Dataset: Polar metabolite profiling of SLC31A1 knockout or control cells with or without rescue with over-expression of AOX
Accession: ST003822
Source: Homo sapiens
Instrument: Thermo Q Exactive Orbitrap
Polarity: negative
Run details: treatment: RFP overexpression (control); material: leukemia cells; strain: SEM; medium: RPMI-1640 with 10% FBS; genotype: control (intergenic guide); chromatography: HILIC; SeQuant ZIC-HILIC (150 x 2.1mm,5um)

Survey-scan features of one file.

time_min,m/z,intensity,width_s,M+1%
9.19,133.014,2.3e5,7,-
9.19,394.065,2.0e5,10,-
9.19,115.077,1.8e5,7,-
9.19,417.067,1.5e5,4,-
9.19,380.093,1.3e5,18,-
9.19,310.078,1.2e5,6,-
9.19,343.029,1.1e5,6,-
9.21,278.947,2.4e5,12,-
9.22,197.007,5.3e5,31,-
9.22,175.042,4.8e5,21,-
9.22,221.031,4.2e5,14,-
9.22,187.025,3.6e5,13,-
9.22,331.032,3.5e5,9,8
9.22,395.064,3.0e5,9,9
9.22,321.083,2.8e5,20,-
9.22,254.991,2.3e5,7,-
9.22,279.061,2.3e5,28,-
9.22,253.057,1.3e5,4,-
9.22,499.095,1.3e5,21,-
9.22,337.059,1.1e5,6,-
9.24,293.052,5.1e5,28,-
9.24,138.002,3.6e5,25,-
9.24,141.020,2.7e5,53,-
9.24,226.018,2.2e5,4,-
9.24,142.015,2.0e5,7,-
9.24,372.032,1.3e5,4,-
9.24,230.067,1.1e5,4,-
9.24,248.078,1.1e5,4,-
9.24,313.078,1.0e5,4,-
9.24,357.047,9.8e4,6,-
9.24,521.117,9.6e4,4,-
9.26,381.049,1.5e5,10,-
9.27,122.025,4.0e5,123,-
9.27,322.050,2.3e5,23,-
9.27,468.100,1.6e5,22,-
9.27,256.236,1.5e5,6,-
9.27,237.125,1.5e5,4,-
9.27,593.119,9.9e4,30,23
9.27,440.106,9.6e4,4,-
9.27,407.045,8.0e4,4,-
9.29,251.041,3.2e5,24,5
9.29,121.030,7.3e5,220,-
9.29,337.042,5.7e5,13,22
9.29,213.982,5.2e5,46,-
9.29,125.024,2.4e5,7,-
9.29,123.009,2.0e5,16,-
9.29,451.092,1.9e5,12,-
9.29,410.028,1.7e5,9,-
9.29,120.999,1.7e5,37,-
9.29,227.202,1.5e5,4,-
9.29,360.026,1.5e5,6,-
9.29,381.105,1.4e5,67,-
9.29,243.051,1.3e5,4,-
9.29,329.052,1.1e5,4,-
9.29,497.078,1.1e5,12,-
9.29,296.071,1.0e5,4,-
9.29,262.056,1.0e5,9,-
9.29,330.980,8.2e4,4,-
9.32,175.036,1.3e6,10,-
9.32,175.043,5.0e5,10,-
9.32,377.073,2.7e5,14,-
9.32,265.020,2.6e5,14,-
9.32,345.083,2.4e5,11,7
9.32,319.080,2.2e5,34,-
9.32,177.004,2.2e5,13,-
9.32,309.082,1.6e5,4,-
9.32,100.012,1.2e5,6,-
9.32,408.085,1.2e5,10,-
9.32,229.959,1.1e5,6,-
9.32,476.072,9.1e4,33,-
9.32,390.016,6.8e4,4,-
9.34,74.025,7.0e5,25,-
9.34,257.982,4.1e5,3,-
9.34,344.061,3.5e5,9,-
9.34,199.025,2.6e5,28,-
9.34,193.008,2.6e5,13,-
9.34,149.046,1.8e5,6,-
9.34,289.057,1.8e5,12,-
9.34,233.031,1.7e5,10,-
9.34,319.048,1.6e5,21,-
9.34,481.083,1.5e5,22,-
9.34,448.079,1.4e5,4,-
9.34,307.049,1.3e5,4,-
9.34,327.033,1.2e5,13,-
9.34,537.110,1.1e5,6,-
9.34,279.036,1.1e5,4,-
9.34,241.036,1.0e5,6,-
9.34,488.074,1.0e5,18,-
9.34,515.088,9.2e4,18,-
9.34,406.099,8.6e4,4,-
9.34,478.074,8.6e4,6,-
9.34,539.125,8.3e4,4,-
9.34,294.084,7.9e4,13,-
9.34,343.031,7.5e4,3,-
9.34,445.101,6.6e4,4,-
9.36,279.073,1.4e5,10,-
9.36,104.035,6.6e5,12,-
9.36,336.066,2.9e5,15,-
9.36,200.998,2.1e5,46,-
9.36,281.052,1.8e5,4,-
9.36,397.099,1.0e5,4,-
9.36,419.065,9.2e4,4,-
9.36,445.079,8.9e4,6,-
9.36,366.989,8.9e4,4,-
9.36,438.087,7.9e4,15,-
9.36,303.054,7.8e4,9,-
9.36,353.009,7.5e4,4,-
9.39,175.036,9.4e5,21,-
9.39,152.060,7.4e5,12,-
9.39,168.028,3.8e5,12,-
9.39,147.043,2.8e5,12,-
9.39,535.027,1.7e5,23,-
9.39,143.035,1.7e5,7,-
9.39,161.036,1.6e5,27,-
9.39,424.082,1.4e5,6,-
9.39,322.078,1.4e5,9,-
9.39,223.046,1.3e5,9,-
9.39,327.049,1.2e5,12,-
9.39,571.054,9.5e4,13,-
9.39,255.062,8.3e4,4,-
9.39,314.053,7.4e4,4,-
9.39,421.100,7.4e4,4,-
9.39,366.041,7.2e4,6,-
9.41,277.144,1.1e5,12,-
9.41,102.056,1.1e6,12,-
9.41,426.956,5.4e5,18,18
9.41,363.058,4.0e5,13,24
9.41,169.015,3.8e5,16,-
9.41,273.025,2.7e5,9,-
9.41,278.999,2.6e5,17,-
9.41,160.025,2.4e5,22,-
9.41,523.075,2.2e5,22,-
9.41,229.036,2.0e5,15,-
9.41,185.969,1.5e5,12,-
9.41,227.961,1.4e5,4,-
9.41,367.090,1.3e5,46,-
9.41,164.028,1.2e5,12,-
9.41,471.101,1.1e5,4,-
9.41,118.030,1.0e5,15,-
9.41,233.155,9.5e4,4,-
9.41,253.057,8.4e4,7,-
9.41,338.074,7.9e4,22,-
9.41,633.095,7.6e4,4,-
9.44,214.049,1.4e6,12,-
9.44,390.081,3.9e5,8,-
9.44,114.020,2.6e5,18,-
9.44,137.024,2.2e5,30,-
9.44,165.067,1.7e5,12,-
9.44,161.046,1.1e5,9,-
9.44,528.124,8.8e4,13,-
9.44,315.082,7.8e4,9,-
9.44,294.056,6.8e4,24,-
9.46,261.073,2.7e5,10,-
9.46,436.082,1.4e6,15,28
9.46,534.123,1.0e6,9,24
9.46,71.014,6.3e5,10,-
9.46,139.023,3.6e5,78,-
9.46,329.112,2.5e5,9,5
9.46,201.982,2.3e5,58,-
9.46,175.091,2.0e5,6,-
9.46,93.035,2.0e5,80,-
9.46,146.025,1.7e5,27,-
9.46,123.056,1.1e5,16,-
9.46,276.073,1.1e5,10,-
9.46,232.046,9.5e4,4,-
9.46,239.060,8.1e4,4,-
9.46,690.175,7.4e4,9,-
9.46,241.218,6.7e4,4,-
9.46,409.010,6.7e4,39,-
9.48,401.017,2.2e5,12,29
9.48,505.144,9.9e4,7,-
9.49,174.964,9.9e5,10,-
9.49,78.959,4.4e5,6,-
9.49,130.051,4.3e5,19,-
9.49,171.030,2.2e5,27,-
9.49,199.171,2.0e5,376,-
9.49,96.009,1.8e5,82,-
9.49,112.999,1.3e5,28,-
9.49,350.074,1.1e5,7,-
9.49,170.010,1.0e5,13,-
9.49,94.030,1.0e5,6,-
9.49,262.066,8.2e4,6,-
9.49,261.026,8.0e4,4,-
9.49,278.002,7.9e4,4,-
9.49,273.092,6.9e4,3,-
9.51,175.085,4.8e5,10,-
9.51,127.999,3.9e5,50,-
9.51,358.092,3.6e5,7,4
9.51,201.041,3.6e5,25,-
9.51,225.065,3.3e5,9,-
9.51,145.051,2.3e5,79,-
9.51,126.020,2.0e5,28,-
9.51,121.041,1.9e5,21,-
9.51,167.035,1.6e5,13,-
9.51,118.051,1.4e5,12,-
9.51,159.030,1.4e5,21,-
9.51,140.983,1.3e5,9,-
9.51,100.988,8.6e4,6,-
9.51,465.092,8.3e4,13,-
9.51,421.101,7.0e4,6,-
9.51,223.046,6.8e4,4,-
9.53,477.070,2.0e5,25,-
9.54,168.043,1.4e6,13,-
9.54,550.118,8.6e5,10,25
9.54,122.985,5.3e5,13,-
9.54,205.036,3.5e5,13,-
9.54,280.036,2.0e5,10,-
9.54,733.188,1.7e5,9,-
9.54,175.044,1.7e5,10,-
9.54,909.222,1.5e5,7,-
9.54,283.067,1.4e5,17,-
9.54,237.125,1.4e5,12,-
9.54,155.035,1.4e5,28,-
9.54,84.009,1.3e5,7,-
9.54,220.033,1.1e5,12,-
9.54,144.030,1.0e5,6,-
9.54,255.015,8.7e4,9,-
9.54,427.127,8.6e4,4,-
9.54,345.047,8.1e4,6,-
9.54,688.216,8.0e4,4,-
9.54,232.046,7.6e4,4,-
9.54,377.044,7.3e4,10,-
9.54,268.076,6.9e4,4,-
9.56,175.017,1.1e6,7,-
9.56,137.041,6.9e5,12,-
9.56,374.086,6.8e5,12,14
9.56,306.056,4.3e5,15,-
9.56,154.028,3.7e5,15,-
9.56,152.012,3.2e5,13,-
9.56,95.962,2.3e5,13,-
9.56,197.977,1.8e5,7,-
9.56,149.046,1.5e5,30,-
9.56,154.995,1.3e5,15,-
9.56,112.004,1.2e5,18,-
9.56,131.083,1.1e5,6,-
9.56,688.126,8.9e4,12,-
9.56,226.049,7.1e4,6,-
9.58,226.084,7.5e4,7,-
9.59,218.036,3.2e5,12,-
9.59,76.012,3.1e5,10,-
9.59,242.080,2.4e5,13,-
9.59,228.064,1.8e5,8,-
9.59,431.077,1.7e5,20,-
9.59,157.087,1.6e5,63,-
9.59,102.020,1.5e5,33,-
9.59,862.160,1.2e5,9,-
9.59,157.051,1.0e5,19,-
9.59,143.035,9.3e4,9,-
9.59,124.040,8.6e4,9,-
9.59,77.013,8.6e4,6,-
9.59,330.097,8.4e4,6,-
9.61,686.126,5.9e5,10,32
9.61,307.065,7.4e5,13,10
9.61,251.024,4.6e5,6,-
9.61,148.994,3.2e5,93,-
9.61,433.080,2.6e5,16,19
9.61,193.008,2.5e5,186,-
9.61,154.003,1.9e5,7,-
9.61,189.041,1.7e5,24,-
9.61,118.999,1.7e5,13,-
9.61,125.002,1.5e5,12,-
9.61,300.050,1.5e5,12,-
9.61,153.946,8.7e4,18,-
9.61,181.014,7.6e4,6,-
9.61,689.130,7.6e4,9,23
9.61,318.048,6.6e4,4,-
9.63,319.031,1.1e6,15,11
9.63,433.083,1.8e5,18,27
9.63,475.067,1.2e5,19,-
9.63,432.083,9.4e4,22,-
9.63,567.119,7.5e4,30,-
9.64,267.072,6.6e5,19,-
9.64,249.062,5.5e5,22,8
9.64,331.049,1.9e5,11,33
9.64,247.094,1.5e5,10,-
9.64,213.002,1.3e5,19,-
9.64,525.037,1.1e5,13,-
9.64,185.082,1.0e5,9,-
9.64,439.111,9.3e4,21,-
9.64,135.945,8.9e4,12,-
9.64,330.052,7.5e4,9,-
9.66,568.131,1.9e5,16,-
9.66,129.056,1.7e5,518,-
9.66,86.025,1.1e5,16,-
9.66,150.002,1.0e5,18,-
9.66,154.047,9.7e4,13,-
9.66,168.013,7.7e4,9,-
9.69,395.084,3.5e5,15,-
9.69,98.025,2.9e5,93,-
9.69,487.094,2.2e5,13,24
9.69,387.069,1.6e5,16,-
9.69,207.051,1.5e5,39,-
9.69,405.086,1.3e5,14,-
9.69,286.051,7.9e4,9,-
9.69,257.031,7.6e4,16,-
9.69,675.074,7.6e4,9,-
9.69,223.029,6.9e4,4,-
9.69,390.105,6.8e4,15,-
9.69,82.030,6.7e4,6,-
9.69,586.130,6.6e4,4,-
9.71,469.085,1.5e5,15,30
9.71,123.999,1.4e6,12,-
9.71,193.036,1.1e6,15,8
9.71,291.084,5.9e5,12,-
9.71,359.063,3.3e5,18,16
9.71,191.010,2.6e5,13,-
9.71,147.023,2.4e5,15,-
9.71,495.080,2.3e5,17,-
9.71,274.057,2.3e5,23,-
9.71,529.085,1.4e5,21,-
9.71,129.014,1.2e5,9,-
9.71,110.991,9.7e4,7,-
9.73,353.073,1.8e5,10,-
9.73,413.058,9.9e4,13,-
9.74,363.036,5.6e5,17,17
9.74,221.030,2.7e5,15,-
9.74,177.004,1.5e5,31,-
9.74,191.089,1.3e5,12,-
9.74,329.052,1.0e5,22,-
9.74,147.077,9.6e4,6,-
9.74,424.082,9.0e4,4,-
9.74,293.176,8.9e4,16,-
9.74,101.061,8.4e4,6,-
9.74,312.086,7.5e4,15,-
9.74,494.083,6.6e4,22,-
9.76,566.115,2.9e5,21,-
9.76,337.078,1.6e5,15,-
9.76,218.031,7.4e5,53,-
9.76,219.051,5.9e5,16,-
9.76,129.014,2.0e5,6,-
9.76,248.078,1.8e5,8,-
9.76,198.986,1.4e5,25,-
9.76,154.004,1.4e5,7,-
9.76,229.012,1.1e5,7,-
9.76,185.010,1.0e5,13,-
9.76,292.087,8.7e4,10,-
9.76,290.100,8.7e4,19,-
9.76,262.057,8.6e4,9,-
9.76,269.031,7.5e4,13,-
9.76,350.037,6.8e4,13,-
9.76,230.986,6.6e4,4,-
9.76,429.090,6.6e4,12,-
9.78,584.125,3.5e5,19,28
9.79,71.014,1.2e6,13,-
9.79,228.052,4.4e5,15,14
9.79,208.047,2.0e5,22,-
9.79,276.045,1.9e5,17,-
9.79,166.015,1.9e5,113,-
9.79,423.115,1.6e5,3,-
9.79,602.136,1.6e5,18,-
9.79,135.986,1.6e5,12,-
9.79,146.983,1.5e5,12,-
9.79,190.951,1.4e5,6,-
9.79,801.121,1.2e5,10,-
9.79,128.980,1.2e5,12,-
9.79,174.964,1.2e5,13,-
9.79,100.988,1.2e5,12,-
9.79,84.009,1.2e5,51,-
9.79,231.015,8.8e4,13,-
9.79,266.060,7.6e4,12,-
9.79,433.062,7.3e4,13,-
9.79,467.085,7.2e4,10,-
9.79,377.054,7.1e4,11,-
9.79,396.088,7.1e4,6,-
9.80,335.043,5.4e5,5,-
9.80,351.058,1.5e5,4,-
9.80,334.047,1.3e5,17,-
9.80,343.030,1.2e5,16,-
9.81,129.024,2.9e5,19,-
9.81,171.139,1.9e5,507,-
9.81,140.983,1.5e5,21,-
9.81,118.030,1.2e5,15,-
9.81,165.067,1.1e5,9,-
9.81,397.100,9.9e4,10,-
9.81,446.075,9.0e4,15,-
9.81,930.091,8.8e4,10,-
9.81,381.543,7.6e4,15,-
9.81,345.083,7.5e4,15,-
9.81,427.108,7.2e4,18,-
9.81,429.030,7.2e4,9,-
9.83,294.994,8.0e4,22,-
9.83,275.041,1.3e6,28,-
9.83,78.959,5.1e5,18,-
9.83,147.036,3.5e5,19,-
9.83,290.968,2.7e5,13,-
9.83,481.039,2.4e5,5,37
9.83,640.033,1.6e5,12,21
9.83,249.026,1.5e5,16,-
9.83,86.033,1.4e5,24,-
9.83,511.074,1.1e5,22,-
9.83,466.002,9.5e4,16,22
9.83,89.013,8.7e4,13,-
9.83,439.053,8.0e4,12,-
9.83,609.089,8.0e4,16,-
9.83,279.061,7.7e4,4,-
9.83,465.069,7.3e4,15,-
9.85,421.074,2.3e5,15,-
9.85,441.050,2.0e5,17,15
9.86,346.057,1.3e6,13,13
9.86,134.047,5.2e5,18,-
